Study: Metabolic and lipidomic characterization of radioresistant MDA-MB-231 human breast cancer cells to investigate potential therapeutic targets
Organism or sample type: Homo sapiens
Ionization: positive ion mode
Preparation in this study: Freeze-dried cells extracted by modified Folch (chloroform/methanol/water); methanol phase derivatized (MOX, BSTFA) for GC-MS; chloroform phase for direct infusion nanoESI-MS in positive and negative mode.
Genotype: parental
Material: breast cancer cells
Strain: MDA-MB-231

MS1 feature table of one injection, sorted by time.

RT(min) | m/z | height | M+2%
1.41 | 649.0 | 2.0e4 | -
1.41 | 632.4 | 1.8e4 | -
1.41 | 687.3 | 1.8e4 | -
1.41 | 704.7 | 1.7e4 | -
1.41 | 663.2 | 1.7e4 | -
1.41 | 625.7 | 1.7e4 | -
1.41 | 623.2 | 1.7e4 | -
1.41 | 640.5 | 1.6e4 | -
1.41 | 623.6 | 1.6e4 | -
1.41 | 644.6 | 1.6e4 | -
1.41 | 836.1 | 1.6e4 | -
1.41 | 633.6 | 1.6e4 | -
1.41 | 581.0 | 1.6e4 | -
1.41 | 598.1 | 1.6e4 | -
1.41 | 485.0 | 1.5e4 | -
1.41 | 607.5 | 1.5e4 | -
1.41 | 816.7 | 2.8e4 | -
1.41 | 825.2 | 2.8e4 | -
1.41 | 832.3 | 2.7e4 | -
1.41 | 824.6 | 2.6e4 | -
1.41 | 641.1 | 2.5e4 | -
1.41 | 809.6 | 2.5e4 | -
1.41 | 633.3 | 2.4e4 | -
1.41 | 600.7 | 2.2e4 | -
1.41 | 706.6 | 2.1e4 | -
1.41 | 630.7 | 2.1e4 | -
1.41 | 626.3 | 2.0e4 | -
1.41 | 646.9 | 1.9e4 | -
1.41 | 806.5 | 1.8e4 | -
1.41 | 629.8 | 1.7e4 | -
1.41 | 831.4 | 1.7e4 | -
1.41 | 842.6 | 1.6e4 | -
1.41 | 772.6 | 1.6e4 | -
1.41 | 639.0 | 1.6e4 | -
1.41 | 687.7 | 1.6e4 | -
1.41 | 1034.7 | 1.6e4 | -
1.41 | 770.6 | 1.6e4 | -
1.41 | 943.8 | 1.5e4 | -
1.41 | 583.1 | 1.5e4 | -
1.41 | 584.6 | 1.5e4 | -
1.41 | 537.2 | 1.5e4 | -
1.42 | 782.6 | 3.1e4 | -
1.42 | 1010.2 | 2.9e4 | -
1.42 | 784.7 | 2.8e4 | -
1.42 | 783.4 | 2.5e4 | -
1.42 | 785.1 | 2.4e4 | -
1.42 | 598.4 | 2.4e4 | -
1.42 | 1009.7 | 2.4e4 | -
1.42 | 780.6 | 2.0e4 | -
1.42 | 774.7 | 2.0e4 | -
1.42 | 768.6 | 1.9e4 | -
1.42 | 835.6 | 1.9e4 | -
1.42 | 836.6 | 1.7e4 | -
1.42 | 754.5 | 1.6e4 | -
1.42 | 775.7 | 1.6e4 | -
1.42 | 827.6 | 1.6e4 | -
1.42 | 772.9 | 1.5e4 | -
1.42 | 1043.7 | 1.5e4 | -
1.42 | 1168.4 | 1.5e4 | -
1.42 | 1043.4 | 1.4e4 | -
1.42 | 822.4 | 2.8e4 | -
1.42 | 759.8 | 2.4e4 | -
1.42 | 798.7 | 2.2e4 | -
1.42 | 774.2 | 2.1e4 | -
1.42 | 591.0 | 2.0e4 | -
1.42 | 841.9 | 1.8e4 | -
1.42 | 828.7 | 1.7e4 | -
1.42 | 586.2 | 1.7e4 | -
1.42 | 795.9 | 1.7e4 | -
1.42 | 840.3 | 1.7e4 | -
1.42 | 537.4 | 1.6e4 | -
1.42 | 480.7 | 1.5e4 | -
1.42 | 692.6 | 1.5e4 | -
1.42 | 985.4 | 2.1e4 | -
1.42 | 798.2 | 1.8e4 | -
1.42 | 795.5 | 1.7e4 | -
1.42 | 591.8 | 1.7e4 | -
1.42 | 1167.9 | 1.6e4 | -
1.42 | 918.5 | 1.6e4 | -
1.42 | 1035.3 | 1.6e4 | -
1.42 | 1070.5 | 1.4e4 | -
1.42 | 1014.2 | 2.1e4 | -
1.42 | 796.5 | 2.1e4 | -
1.42 | 1036.5 | 1.9e4 | -
1.42 | 896.1 | 1.8e4 | -
1.42 | 775.0 | 1.7e4 | -
1.42 | 777.3 | 1.7e4 | -
1.42 | 504.6 | 1.7e4 | -
1.42 | 1033.2 | 1.7e4 | -
1.42 | 1041.3 | 1.6e4 | -
1.42 | 1035.8 | 1.5e4 | -
1.42 | 720.1 | 1.5e4 | -
1.42 | 824.9 | 3.0e4 | -
1.42 | 808.6 | 2.5e4 | -
1.42 | 810.6 | 2.4e4 | -
1.42 | 824.2 | 2.3e4 | -
1.42 | 799.6 | 2.3e4 | -
1.42 | 1042.0 | 2.2e4 | -
1.42 | 815.1 | 2.2e4 | -
1.42 | 746.8 | 2.0e4 | -
